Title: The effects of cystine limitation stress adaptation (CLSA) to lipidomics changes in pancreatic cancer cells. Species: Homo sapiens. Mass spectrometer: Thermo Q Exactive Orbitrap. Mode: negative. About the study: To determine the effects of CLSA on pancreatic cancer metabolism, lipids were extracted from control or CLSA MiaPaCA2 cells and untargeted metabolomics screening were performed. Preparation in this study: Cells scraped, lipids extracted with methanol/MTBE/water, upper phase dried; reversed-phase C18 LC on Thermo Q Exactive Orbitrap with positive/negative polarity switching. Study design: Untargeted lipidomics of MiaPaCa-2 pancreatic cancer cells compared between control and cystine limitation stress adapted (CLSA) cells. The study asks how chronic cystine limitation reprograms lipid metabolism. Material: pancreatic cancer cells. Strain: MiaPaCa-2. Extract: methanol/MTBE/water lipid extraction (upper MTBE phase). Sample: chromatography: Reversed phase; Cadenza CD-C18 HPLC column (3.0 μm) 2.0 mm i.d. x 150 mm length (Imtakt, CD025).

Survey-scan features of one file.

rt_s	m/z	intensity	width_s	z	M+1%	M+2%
1174	229.1085	1.2e5	19	-	-	-
1176	411.3850	4.9e5	17	-	-	-
1176	289.1297	4.2e5	35	-	-	-
1176	463.2189	2.0e5	15	-	-	-
1176	215.1294	1.9e5	29	-	-	-
1179	259.1187	4.4e5	17	-	-	-
1179	375.1665	2.9e5	22	-	-	-
1179	361.1510	2.7e5	25	-	-	-
1179	389.1824	2.4e5	11	-	-	-
1179	331.1403	1.2e5	25	-	-	-
1181	173.0463	6.0e5	20	-	-	-
1181	899.5714	5.4e5	15	1	39	-
1181	249.9785	3.2e5	20	-	-	-
1181	849.5559	3.1e5	10	-	-	-
1181	345.1560	2.6e5	20	-	-	-
1181	273.1346	2.5e5	37	-	-	-
1181	391.1616	2.1e5	21	-	-	-
1181	143.0359	2.1e5	32	-	-	-
1184	873.5548	5.9e5	10	-	-	-
1184	273.0982	4.3e5	24	-	-	-
1184	913.5861	3.4e5	17	-	-	-
1184	174.9570	3.0e5	17	-	-	-
1184	247.0827	2.3e5	21	-	-	-
1184	245.1032	2.2e5	21	-	-	-
1186	194.9895	2.8e5	17	-	-	-
1186	241.1087	1.4e5	10	-	-	-
1189	796.5551	5.1e5	10	-	-	-
1189	838.5663	4.9e5	12	-	-	-
1189	234.1585	2.6e5	19	-	-	-
1196	157.0515	5.5e5	32	-	-	-
1196	789.5525	2.3e5	19	-	-	-
1207	201.1486	3.3e5	13	-	-	-
1207	800.5498	3.0e5	13	-	-	-
1208	821.5607	5.4e5	7	-	-	-
1208	740.5267	3.1e5	16	-	-	-
1208	201.3992	2.6e5	10	-	-	-
1214	194.6446	3.8e5	9	-	-	-
1215	693.4758	4.5e5	10	-	-	-
1215	802.6002	4.1e5	12	-	-	-
1218	875.5714	2.9e5	13	-	-	-
1218	247.0827	1.8e5	11	-	-	-
1220	171.1036	1.3e5	13	-	-	-
1224	754.5450	5.5e5	16	-	-	-
1224	699.5005	3.1e5	16	-	-	-
1224	259.1189	2.7e5	14	-	-	-
1226	790.5660	4.6e5	10	-	-	-
1226	712.5326	3.6e5	10	-	-	-
1231	229.1086	1.7e5	20	-	-	-
1231	185.6391	1.4e5	10	-	-	-
1238	229.1450	1.6e5	27	-	-	-
1241	762.5722	3.3e5	12	-	-	-
1243	158.9795	2.3e5	27	-	-	-
1246	171.0671	5.4e5	33	-	-	-
1246	915.6010	4.0e5	11	-	-	-
1246	241.0109	3.1e5	27	-	-	-
1246	244.9856	2.6e5	15	-	-	-
1246	291.0076	1.5e5	23	-	-	-
1246	261.0981	8.4e4	12	-	-	-
1249	273.0979	5.5e5	15	-	-	-
1249	712.5327	3.0e5	15	-	-	-
1249	245.1033	2.9e5	15	-	-	-
1249	231.0878	2.8e5	18	-	-	-
1249	213.0775	2.7e5	12	-	-	-
1249	269.2121	2.2e5	24	-	-	-
1249	257.9394	2.1e5	13	-	-	-
1249	144.9928	2.1e5	29	-	-	-
1249	161.0465	1.8e5	13	-	-	-
1249	355.0203	1.2e5	25	-	-	-
1249	699.5001	1.1e5	12	-	-	-
1252	158.9764	4.1e5	13	-	-	-
1252	173.0100	2.3e5	15	-	-	-
1252	144.0676	8.6e4	15	-	-	-
1256	826.5650	4.9e5	10	-	-	-
1256	765.5878	4.0e5	10	-	-	-
1256	886.5852	3.4e5	13	-	-	-
1256	662.5149	3.1e5	10	-	-	-
1256	189.0776	9.0e4	46	-	-	-
1259	870.6290	5.0e5	15	1	59	-
1259	319.1405	1.2e5	23	-	-	-
1261	828.6174	3.0e5	12	-	-	-
1262	806.5757	4.6e5	10	-	-	-
1262	594.5480	1.5e5	9	-	-	-
1262	391.1978	1.4e5	33	-	-	-
1264	856.5387	5.9e5	15	1	35	-
1264	789.2553	3.4e5	7	-	-	-
1264	732.5502	3.1e5	13	-	-	-
1268	704.5270	3.2e5	15	-	-	-
1268	173.1193	1.0e5	9	-	-	-
1269	777.6187	5.2e5	11	1	61	-
1269	714.5476	2.9e5	9	-	-	-
1269	801.5751	2.1e5	11	-	-	-
1269	308.9984	1.2e5	33	-	-	-
1271	789.9031	2.0e5	9	-	-	-
1273	790.5250	4.7e5	16	-	-	-
1273	791.3187	3.0e5	7	-	-	-
1273	659.5045	2.8e5	22	-	-	-
1273	815.6044	2.6e5	12	-	-	-
1273	899.6070	2.2e5	7	-	-	-
1273	866.5969	1.7e5	18	-	-	-
1273	197.6538	9.6e4	7	-	-	-
1275	738.5479	5.3e5	12	1	53	-
1275	729.5587	3.1e5	5	-	-	-
1275	344.9798	1.3e5	11	-	-	-
1275	824.5475	1.2e5	15	-	-	-
1276	915.6016	5.1e5	10	-	-	-
1278	844.5905	3.3e5	8	-	-	-
1278	403.1616	8.1e4	15	-	-	-
1281	157.0879	2.2e5	10	-	-	-
1281	403.1981	2.1e5	27	-	-	-
1281	162.9834	9.0e4	21	-	-	-
1283	782.5749	5.7e5	15	1	48	-
1283	789.6174	3.7e5	11	-	-	-
1283	802.6019	3.6e5	13	-	-	-
1283	355.0201	2.3e5	20	-	-	-
1283	851.5721	2.1e5	17	-	-	-
1283	854.6353	1.9e5	11	-	-	-
1283	402.0070	9.3e4	57	-	-	-
1286	908.6437	4.1e5	13	1	53	-
1286	257.1032	2.4e5	17	-	-	-
1286	175.0619	1.7e5	9	-	-	-
1286	337.0296	1.6e5	33	-	-	-
1289	776.5892	4.0e5	9	-	-	-
1289	633.4890	2.5e5	14	-	-	-
1289	187.0620	2.3e5	26	-	-	-
1289	435.1877	2.2e5	37	-	-	-
1289	329.1611	1.8e5	9	-	-	-
1291	846.5687	5.5e5	12	-	-	-
1291	818.6251	5.0e5	28	-	-	-
1291	705.5303	3.0e5	12	-	-	-
1291	840.6191	2.9e5	18	-	-	-
1291	1150.7512	2.6e5	12	-	-	-
1291	474.8795	2.2e5	40	-	-	-
1291	275.1139	1.7e5	39	-	-	-
1291	158.9763	1.6e5	15	-	-	-
1291	447.2240	1.6e5	18	-	-	-
1291	347.1713	1.6e5	14	-	-	-
1291	479.2138	9.8e4	20	-	-	-
1291	255.0877	6.8e4	31	-	-	-
1291	417.1772	6.8e4	19	-	-	-
1295	915.6019	5.8e5	18	1	66	-
1295	358.9950	9.1e4	19	-	-	-
1295	144.0464	8.0e4	25	-	-	-
1295	521.2605	7.8e4	18	-	-	-
1298	862.5644	5.1e5	11	1	50	-
1298	926.6157	3.8e5	16	-	-	-
1298	291.0076	2.6e5	45	-	-	-
1298	185.1191	7.4e4	25	-	-	-
1298	151.0409	7.4e4	19	-	-	-
1301	877.5868	4.4e5	19	1	76	-
1301	160.0706	1.7e5	16	-	-	-
1301	211.0982	6.5e4	10	-	-	-
1302	866.5980	3.1e5	16	-	-	-
1302	894.6652	2.6e5	13	1	87	-
1302	359.1718	1.4e5	30	-	-	-
1302	178.9786	8.3e4	42	-	-	-
1305	840.5820	5.3e5	13	1	66	-
1305	804.5803	3.1e5	30	-	-	-
1305	627.5349	2.9e5	10	-	-	-
1305	188.1017	6.9e4	26	-	-	-
1308	988.7017	6.0e5	13	1	77	-
1308	789.5709	3.3e5	9	-	-	-
1308	802.6022	3.2e5	14	-	-	-
1308	308.9980	1.6e5	16	-	-	-
1308	305.1610	6.7e4	32	-	-	-
1311	190.9292	4.5e5	17	-	-	-
1311	776.5641	4.5e5	12	-	-	-
1311	903.6041	3.2e5	9	-	-	-
1311	831.8593	2.7e5	6	-	-	-
1311	636.5597	2.5e5	9	1	28	-
1311	849.6013	2.3e5	14	1	38	-
1311	154.9752	1.6e5	13	-	-	-
1311	208.4070	8.7e4	14	-	-	-
1313	846.6063	3.9e5	17	1	73	-
1313	833.3833	2.7e5	8	1	57	-
1313	208.1565	1.7e5	14	-	-	-
1313	243.0875	1.7e5	37	-	-	-
1313	676.5038	8.8e4	27	-	-	-
1313	1150.7516	8.1e4	7	-	-	-
1313	187.1347	5.4e4	42	-	-	-
1314	701.5155	3.9e5	33	-	-	-
1314	226.9955	1.8e5	53	-	-	-
1314	387.1662	7.5e4	21	-	-	-
1314	747.5225	6.4e4	29	-	-	-
1314	519.2447	6.2e4	45	-	-	-
1317	180.9742	3.9e5	45	-	-	-
1317	866.6335	3.2e5	13	-	-	-
1317	776.5853	2.3e5	14	-	-	-
1317	1124.7379	1.8e5	7	-	-	-
1317	163.0523	9.5e4	24	-	-	-
1317	144.0675	6.4e4	20	-	-	-
1318	792.5956	3.2e5	14	1	42	-
1318	823.5760	2.4e5	11	1	75	-
1318	795.6350	1.8e5	17	-	-	-
1318	183.0669	1.4e5	40	-	-	-
1318	233.9307	1.3e5	18	-	-	-
1318	469.0298	7.4e4	27	-	-	-
1318	250.1451	6.9e4	20	-	-	-
1321	688.5927	4.3e5	30	1	49	-
1321	740.5631	4.1e5	14	1	53	-
1321	395.3901	1.9e5	11	-	-	-
1321	702.5195	1.9e5	21	-	-	-
1321	394.9766	9.2e4	29	-	-	-
1325	923.6527	2.9e5	15	1	54	-
1325	174.9569	2.9e5	34	-	-	-
1325	239.1293	1.3e5	15	-	-	-
1325	315.1087	1.3e5	27	-	-	-
1325	199.0619	1.1e5	48	-	-	-
1325	203.0569	1.1e5	14	-	-	-
1325	276.0348	1.0e5	33	-	-	-
1325	283.1916	1.0e5	23	-	-	-
1325	369.0360	9.3e4	47	-	-	-
1325	287.1503	9.2e4	17	-	-	-
1325	223.0204	9.0e4	16	-	-	-
1325	475.2191	9.0e4	39	-	-	-
1325	160.0705	8.8e4	20	-	-	-
1328	675.5016	2.4e5	24	-	-	-
1328	373.1510	6.5e4	31	-	-	-
1331	892.6487	4.7e5	13	1	66	-
1331	910.6597	4.1e5	16	-	-	-
1331	273.1344	3.4e5	39	-	-	-
1331	213.1139	1.9e5	96	-	-	-
1331	918.6233	1.8e5	37	-	-	-
1331	159.1035	1.4e5	28	-	-	-
1331	241.1450	1.4e5	24	-	-	-
1335	742.5786	5.7e5	21	-	-	-
1335	880.5355	2.7e5	21	-	-	-
1335	743.5510	8.4e4	24	-	-	-
1337	869.6520	4.9e5	14	-	-	-
1337	807.5558	4.0e5	14	-	-	-
1337	385.0105	9.0e4	38	-	-	-
1337	264.9913	6.2e4	31	-	-	-
1337	152.0362	5.6e4	41	-	-	-
1340	186.3937	1.4e5	11	-	-	-
1340	199.1347	9.0e4	48	-	-	-
1342	676.5926	4.1e5	22	-	-	-
1342	822.5684	2.3e5	12	-	-	-
1342	881.5389	8.6e4	18	-	-	-
1346	344.9795	2.0e5	94	-	-	-
1346	188.1018	9.7e4	150	-	-	-
1349	866.6348	5.1e5	10	-	-	-
1349	895.6682	2.8e5	13	-	-	-
1349	172.0988	7.0e4	30	-	-	-
1352	215.0930	6.1e5	332	-	-	-
1352	158.9763	5.9e5	17	-	-	-
1352	868.6137	5.8e5	17	1	58	17
1352	231.0878	5.8e5	27	-	-	-
1352	273.0981	5.2e5	210	-	-	-
1352	157.0515	5.1e5	468	-	-	-
1352	910.6601	4.3e5	19	-	-	-
1352	866.3450	4.0e5	13	-	-	-
1352	613.5082	3.5e5	26	-	-	-
1352	257.9394	2.7e5	40	-	-	-
1352	187.0620	2.6e5	244	-	-	-
1352	144.9928	2.5e5	70	-	-	-
1352	175.0619	2.5e5	17	-	-	-
1352	217.0722	2.5e5	20	-	-	-
1352	161.0465	2.4e5	27	-	-	-
1352	682.5313	2.3e5	13	-	-	-
1352	259.0824	1.8e5	46	-	-	-
1352	831.6613	1.8e5	31	-	-	-
1352	203.0569	1.6e5	60	-	-	-
1352	245.0669	1.6e5	17	-	-	-
1352	189.0413	1.5e5	20	-	-	-
1352	784.5529	1.5e5	13	-	-	-
1352	481.2295	1.2e5	13	-	-	-
1352	271.0825	1.2e5	43	-	-	-
1352	293.1762	1.1e5	36	-	-	-
1352	259.9361	1.1e5	23	-	-	-
1352	839.5674	9.7e4	20	-	-	-
1352	673.4865	9.0e4	37	-	-	-
1352	153.0567	8.9e4	36	-	-	-
1352	205.0723	7.2e4	23	-	-	-
1352	368.9998	6.1e4	33	-	-	-
1356	174.9569	3.8e5	70	-	-	-
1356	245.1033	3.6e5	71	-	-	-
1356	248.9608	3.4e5	36	-	-	-
1356	766.5809	2.8e5	17	-	-	-
1356	917.6181	2.5e5	20	-	-	-
1356	875.6922	2.3e5	13	-	-	-
1356	920.6820	2.3e5	17	1	63	-
1356	316.9484	2.0e5	13	-	-	-
1356	683.5327	1.8e5	17	-	-	-
1356	204.9737	1.6e5	17	-	-	-
1356	493.4996	1.5e5	36	-	-	-
1356	215.0568	1.4e5	32	-	-	-
1356	285.0983	1.1e5	23	-	-	-
1356	271.2279	1.0e5	47	-	-	-
1356	914.6161	9.7e4	20	-	-	-
1356	241.0723	9.3e4	40	-	-	-
1356	219.0880	8.8e4	63	-	-	-
1356	764.5863	7.7e4	27	-	-	-
1356	277.1295	7.6e4	17	-	-	-
1356	393.1774	7.5e4	50	-	-	-
1356	255.2332	7.2e4	129	-	-	-
1356	231.1242	7.0e4	46	-	-	-
1356	271.1916	6.8e4	60	-	-	-
1356	346.1594	5.7e4	63	-	-	-
1359	742.5787	5.8e5	13	1	38	-
1359	656.5135	4.5e5	17	1	31	-
1359	402.0070	1.2e5	63	-	-	-
1359	165.0202	7.7e4	53	-	-	-
1359	631.4971	7.5e4	20	-	-	-
1359	313.2388	6.5e4	63	-	-	-
1362	911.6541	4.5e5	17	1	48	-
1362	690.5474	3.2e5	23	1	60	-
1362	190.0154	1.5e5	23	-	-	-
1362	869.6852	1.4e5	26	-	-	-
1362	487.0205	1.1e5	43	-	-	-
1362	358.9954	9.8e4	33	-	-	-
1362	494.9703	8.3e4	105	-	-	-
1362	335.0140	8.1e4	44	-	-	-
1362	544.9663	7.1e4	30	-	-	-
1366	678.6089	5.8e5	10	-	-	-
1366	894.6661	5.7e5	16	1	57	18
1366	865.5882	3.2e5	16	1	50	-
1366	857.6827	2.7e5	17	1	71	-
1366	1161.7405	1.4e5	23	-	-	-
1366	394.9765	1.2e5	50	-	-	-
1366	795.6154	1.2e5	13	-	-	-
1366	1028.7312	1.0e5	17	-	-	-
1366	742.5439	9.1e4	30	-	-	-
1366	212.9799	7.0e4	23	-	-	-
1366	202.0810	6.0e4	46	-	-	-
1369	596.5638	4.2e5	13	-	-	-
1369	732.5583	2.5e5	20	1	46	-
1369	852.5799	1.6e5	13	-	-	-
1369	630.4980	1.6e5	13	-	-	-
1369	811.6097	1.4e5	20	-	-	-
1369	163.0523	1.2e5	75	-	-	-
1369	213.0388	9.4e4	40	-	-	-
1369	463.1828	7.5e4	63	-	-	-
1369	353.0048	6.7e4	63	-	-	-
1369	385.0116	6.1e4	36	-	-	-
1369	257.1762	5.7e4	43	-	-	-
1369	162.9997	5.5e4	13	-	-	-
1369	216.0963	5.5e4	50	-	-	-
1372	768.5968	4.4e5	16	1	56	-
1372	790.5653	1.4e5	20	-	-	-
1372	674.6139	1.3e5	16	-	-	-
1372	822.5682	9.3e4	10	-	-	-
1372	257.0057	7.1e4	43	-	-	-
1372	551.0326	6.7e4	60	-	-	-
1372	367.2649	6.6e4	43	-	-	-
1372	146.9670	6.6e4	23	-	-	-
1372	174.0861	6.3e4	56	-	-	-
1372	794.9559	5.9e4	33	-	-	-
1372	247.1190	5.7e4	56	-	-	-
1375	872.6238	5.6e5	13	-	-	-
1375	954.6105	1.5e5	13	-	-	-
1375	233.1035	1.0e5	40	-	-	-
1375	519.0266	8.3e4	23	-	-	-
1375	371.0151	7.1e4	30	-	-	-
1375	269.1760	5.7e4	43	-	-	-
1379	886.6219	5.9e5	20	1	47	-
1379	805.6490	3.0e5	16	1	36	-
1379	1187.7548	1.2e5	23	1	62	-
1379	319.0392	9.2e4	50	-	-	-
1379	194.0830	9.0e4	82	-	-	-
1379	894.6283	7.7e4	16	-	-	-
1379	383.0152	7.7e4	50	-	-	-
1379	483.0455	7.4e4	26	-	-	-
1379	392.1650	6.7e4	33	-	-	-
1379	311.2231	6.7e4	40	-	-	-
1379	168.9902	6.4e4	36	-	-	-
1379	187.1347	6.4e4	56	-	-	-
1379	362.1545	6.4e4	56	-	-	-
1379	361.1872	6.4e4	40	-	-	-
1379	417.0175	6.3e4	40	-	-	-
1379	594.9646	5.8e4	40	-	-	-
1382	936.6752	3.6e5	17	-	-	-
1382	511.7930	1.8e5	30	-	-	-
1382	500.7848	1.4e5	30	-	-	-
1382	285.1346	1.3e5	46	-	-	-
1382	299.9195	1.3e5	50	-	-	-
1382	307.1403	1.1e5	20	-	-	-
1382	469.0299	1.1e5	82	-	-	-
1382	287.1503	8.9e4	36	-	-	-
1382	365.1823	8.4e4	152	-	-	-
1382	219.1032	8.4e4	66	-	-	-
1382	264.9916	8.2e4	46	-	-	-
1382	321.0182	7.1e4	26	-	-	-
1382	255.1606	6.3e4	20	-	-	-
1382	531.2447	5.7e4	40	-	-	-
1382	515.0516	5.7e4	33	-	-	-
1382	897.6846	5.6e4	20	-	-	-
1382	507.2452	5.5e4	36	-	-	-
1382	332.2811	5.5e4	33	-	-	-
1382	353.0248	5.3e4	85	-	-	-
1385	796.5532	4.7e5	20	1	57	-
1385	405.0173	1.3e5	77	-	-	-
1385	826.5626	1.1e5	23	-	-	-
1385	962.6928	1.0e5	20	-	-	-
1385	547.2394	8.5e4	27	-	-	-
1385	489.2348	8.4e4	53	-	-	-
1385	864.5418	8.0e4	13	-	-	-
1385	269.1032	7.9e4	60	-	-	-
1385	242.1766	7.8e4	43	-	-	-
1385	163.0411	7.8e4	53	-	-	-
1385	141.0568	7.5e4	16	-	-	-
1389	348.8598	4.2e5	17	-	-	-
